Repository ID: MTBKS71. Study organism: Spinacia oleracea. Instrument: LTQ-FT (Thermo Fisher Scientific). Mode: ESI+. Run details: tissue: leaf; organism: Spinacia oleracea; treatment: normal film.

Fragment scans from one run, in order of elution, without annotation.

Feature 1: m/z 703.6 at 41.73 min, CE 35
# m/z,INTENSITY
685.3,100
626.3,6
578.4,44
560.5,9
520.4,2
502.9,1

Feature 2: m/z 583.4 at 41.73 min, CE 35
# m/z,INTENSITY
565.5,10
509.3,2
491.3,100
477.3,4
425.4,10
399.4,8
385.3,4
377.3,4
375.3,2
364.3,3
291.3,2
285.2,2
275.2,2
265.2,2
261.2,3
249.2,2
247.3,3
235.2,2
233.0,2
223.2,2
221.1,13
209.2,4
207.2,2
203.3,3
201.2,2
195.2,2
187.2,2
183.2,2

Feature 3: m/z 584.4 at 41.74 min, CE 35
# m/z,INTENSITY
566.4,14
565.3,24
547.4,5
509.3,4
492.4,60
491.4,100
478.5,6
477.5,5
426.4,6
425.4,15
399.3,9
390.3,4
385.3,9
378.3,5
377.2,11
375.3,5
364.4,5
285.2,4
275.2,4
261.2,4
247.3,6
235.3,6
223.2,5
222.1,4
221.3,26
209.2,5
207.3,5
197.3,4

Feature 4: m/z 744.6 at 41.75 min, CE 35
# m/z,INTENSITY
603.4,100

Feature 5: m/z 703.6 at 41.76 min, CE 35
# m/z,INTENSITY
685.3,100
643.2,3
626.2,5
578.6,54
562.6,1
560.3,4
520.5,1
502.8,1
347.4,1

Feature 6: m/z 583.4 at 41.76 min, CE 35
# m/z,INTENSITY
565.4,16
547.5,2
509.3,2
491.3,100
477.3,6
430.2,3
425.4,10
399.3,7
385.3,5
377.2,6
375.2,3
364.4,2
331.3,3
283.2,2
275.3,3
265.2,3
249.2,3
247.3,3
235.3,2
233.0,2
223.2,3
221.1,11
220.4,2
209.2,5
207.3,4
195.3,3
183.3,3
175.3,2

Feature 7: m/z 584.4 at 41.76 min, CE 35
# m/z,INTENSITY
566.5,12
565.4,26
547.4,4
509.3,4
492.3,27
491.3,100
477.3,8
430.3,4
425.3,11
399.3,7
385.3,6
377.3,8
375.3,4
364.3,3
359.3,4
331.3,4
287.3,3
275.2,3
261.3,4
249.2,4
247.2,5
235.2,4
223.2,4
221.2,18
209.2,7
207.3,7
203.2,3
195.2,4

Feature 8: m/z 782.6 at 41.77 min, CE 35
# m/z,INTENSITY
739.1,21
723.3,4
721.2,3
708.1,17
662.8,3
652.1,4
651.3,5
643.5,8
641.4,100
640.4,2
599.4,16
598.6,5
522.3,20
520.4,12
518.3,22
504.2,12
502.4,16
500.4,23
479.5,9
441.5,3
401.4,6
359.2,7
355.4,35
341.1,6
279.3,3
271.2,3
269.3,5
262.2,4

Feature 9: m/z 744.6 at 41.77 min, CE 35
# m/z,INTENSITY
603.4,100

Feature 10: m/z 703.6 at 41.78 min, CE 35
# m/z,INTENSITY
685.3,100
626.8,2
626.2,6
578.5,46
564.5,1
560.4,8
520.5,1
502.4,1

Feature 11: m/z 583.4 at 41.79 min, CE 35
# m/z,INTENSITY
565.3,18
547.5,3
491.3,100
477.6,3
425.3,13
399.3,6
385.2,6
377.3,4
375.4,5
373.2,2
364.2,3
287.2,3
285.2,2
275.4,2
265.2,2
261.3,3
259.2,2
247.2,3
235.2,3
223.2,3
221.3,13
211.3,2
209.1,4
207.2,4
203.2,2
197.1,3
193.1,2
183.1,3

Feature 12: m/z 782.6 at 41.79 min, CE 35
# m/z,INTENSITY
763.7,6
723.2,12
722.0,4
651.5,22
643.4,2
641.4,100
627.8,4
621.6,3
603.5,4
599.9,6
598.4,6
549.5,3
548.3,6
546.0,4
520.2,6
518.2,16
504.3,18
502.2,8
500.3,18
468.3,3
445.4,2
422.2,4
399.7,2
355.3,14
261.8,2
